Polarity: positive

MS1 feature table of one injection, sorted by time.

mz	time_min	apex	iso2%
130.975	0.08	2.6e1	-
117.939	0.14	1.3e1	-
145.939	0.15	2.0e1	-
143.960	0.19	2.0e1	-
130.973	0.20	2.5e1	-
143.967	0.22	2.0e1	-
201.018	0.31	8.7e0	-
118.947	0.34	9.6e0	-
185.998	0.35	1.5e1	-
142.967	0.36	1.4e1	-
145.934	0.36	1.8e1	-
186.962	0.36	1.0e1	-
117.938	0.37	1.9e1	-
145.965	0.39	1.4e1	-
135.951	0.39	1.1e1	-
155.003	0.41	2.0e1	-
142.975	0.41	1.5e1	-
118.950	0.43	1.2e1	-
128.958	0.44	2.7e1	-
143.963	0.44	2.3e1	-
155.009	0.48	3.0e1	-
185.988	0.48	1.7e1	-
158.969	0.50	3.7e1	-
102.096	0.55	1.8e1	-
128.955	0.56	2.3e1	-
142.970	0.56	1.6e1	-
155.008	0.61	2.3e1	-
185.992	0.63	1.4e1	-
117.939	0.64	1.1e1	-
130.974	0.65	2.1e1	-
139.970	0.67	1.2e1	-
146.168	0.68	3.3e1	-
713.827	0.70	3.7e1	-
567.871	0.70	2.4e1	-
115.993	0.70	2.0e1	-
1100.802	0.70	1.1e1	-
147.058	0.71	5.8e1	-
754.871	0.71	5.8e1	-
783.846	0.71	4.7e1	-
900.804	0.71	4.2e1	-
698.878	0.71	3.9e1	-
172.071	0.71	3.5e1	-
787.814	0.71	3.4e1	-
784.831	0.71	3.3e1	-
152.045	0.71	3.0e1	-
110.314	0.71	2.8e1	-
898.800	0.71	2.7e1	-
227.996	0.71	2.6e1	-
867.860	0.71	2.6e1	-
203.981	0.71	2.0e1	-
697.875	0.71	1.9e1	-
175.051	0.71	1.4e1	-
584.905	0.72	5.7e1	-
443.886	0.72	5.5e1	-
482.874	0.72	4.9e1	-
171.076	0.72	3.7e1	-
297.960	0.72	3.4e1	-
872.812	0.72	3.1e1	-
185.966	0.72	3.0e1	-
569.856	0.72	2.9e1	-
263.945	0.72	2.9e1	-
133.006	0.72	2.7e1	-
149.959	0.72	2.5e1	-
813.823	0.72	2.2e1	-
1014.810	0.72	2.0e1	-
797.835	0.72	1.7e1	-
338.927	0.72	1.5e1	-
769.865	0.72	1.5e1	-
100.028	0.73	5.5e1	-
481.868	0.73	5.5e1	-
416.892	0.73	5.2e1	-
445.848	0.73	4.9e1	-
105.009	0.73	3.4e1	-
483.867	0.73	3.2e1	-
679.848	0.73	2.3e1	-
874.819	0.73	1.9e1	-
222.913	0.73	1.8e1	-
246.035	0.74	2.6e1	-
537.893	0.74	1.7e1	-
336.952	0.84	2.6e1	-
510.813	0.85	1.8e1	-
118.089	0.87	3.4e1	-
690.196	0.92	5.2e1	-
1209.389	0.92	4.7e1	-
1227.380	0.93	4.6e1	-
109.033	0.93	3.3e1	-
115.045	0.93	3.2e1	-
525.669	0.94	5.4e1	-
381.562	0.94	4.9e1	-
354.114	0.94	2.9e1	-
643.186	0.95	5.6e1	-
696.227	0.95	4.4e1	-
106.055	0.95	1.8e1	-
185.015	0.96	4.6e1	-
184.078	0.96	2.1e1	-
1239.221	0.96	4.4e1	-
860.128	0.96	3.8e1	-
1202.252	0.96	2.4e1	-
314.085	0.96	2.2e1	-
143.040	0.96	2.2e1	-
120.073	0.96	1.8e1	-
245.002	0.97	5.9e1	-
565.063	0.98	2.7e1	-
861.127	0.99	3.0e1	-
261.060	1.00	5.2e1	-
501.044	1.00	3.9e1	-
222.952	1.00	2.7e1	-
463.078	1.00	2.6e1	-
382.898	1.00	1.9e1	-
455.040	1.01	3.9e1	-
897.101	1.01	3.1e1	-
258.121	1.01	1.5e1	-
210.948	1.02	2.0e1	-
553.064	1.03	2.6e1	-
836.145	1.03	2.4e1	-
457.029	1.03	2.2e1	-
537.100	1.03	2.0e1	-
265.022	1.04	3.4e1	-
805.188	1.04	3.2e1	-
738.155	1.04	3.1e1	-
165.062	1.04	2.2e1	-
500.126	1.04	1.9e1	-
396.040	1.05	3.9e1	-
776.127	1.05	2.3e1	-
102.057	1.05	1.4e1	-
979.086	1.05	1.4e1	-
102.094	1.05	1.1e1	-
369.925	1.05	9.1e0	-
276.001	1.06	3.8e1	-
519.011	1.06	2.7e1	-
127.044	1.07	3.7e1	-
499.129	1.07	3.5e1	-
518.029	1.07	1.5e1	-
739.167	1.07	3.2e1	-
531.076	1.07	2.1e1	-
494.026	1.07	1.4e1	-
141.963	1.07	1.2e1	-
131.058	1.07	8.9e0	-
325.119	1.08	1.6e1	-
175.122	1.08	1.5e1	-
304.164	1.08	1.2e1	-
120.068	1.09	1.0e1	-
115.046	1.10	1.4e1	-
143.035	1.10	1.1e1	-
133.059	1.10	8.1e0	-
113.968	1.11	9.8e0	-
384.095	1.12	2.3e1	-
205.959	1.12	2.0e1	-
157.016	1.12	3.6e1	-
305.146	1.13	1.3e1	-
105.116	1.13	1.2e1	-
738.158	1.14	1.6e1	-
128.034	1.14	7.9e0	-
145.051	1.15	2.1e1	-
321.972	1.15	1.7e1	-
530.072	1.15	1.3e1	-
611.064	1.17	1.2e1	-
215.026	1.18	1.5e1	-
230.995	1.18	3.8e1	-
139.043	1.18	2.8e1	-
115.045	1.18	2.1e1	-
247.056	1.19	4.1e1	-
145.056	1.19	1.4e1	-
165.062	1.20	4.5e1	-
189.049	1.20	2.1e1	-
113.970	1.20	1.5e1	-
138.058	1.20	9.1e0	-
133.069	1.20	8.7e0	-
139.008	1.21	2.4e1	-
143.040	1.21	1.7e1	-
116.077	1.21	9.4e0	-
219.034	1.21	9.1e0	-
102.061	1.22	1.0e1	-
363.011	1.23	3.8e1	-
165.058	1.23	2.9e1	-
589.086	1.23	1.6e1	-
258.123	1.23	9.1e0	-
325.054	1.23	3.2e1	-
182.090	1.26	1.1e1	-
111.012	1.27	1.3e1	-
215.022	1.28	2.2e1	-
115.041	1.29	2.1e1	-
545.084	1.29	8.2e0	-
276.005	1.29	2.9e1	-
134.052	1.29	2.3e1	-
102.096	1.29	1.3e1	-
590.073	1.29	9.1e0	-
514.141	1.30	4.9e1	-
438.015	1.30	1.6e1	-
426.012	1.30	9.1e0	-
152.064	1.31	5.4e1	-
101.026	1.32	1.9e1	-
136.068	1.33	5.4e1	-
337.102	1.33	2.2e1	-
335.069	1.33	9.1e0	-
116.072	1.33	8.3e0	-
485.138	1.34	3.8e1	-
396.053	1.34	2.4e1	-
104.110	1.36	5.4e1	-
123.050	1.38	4.6e1	-
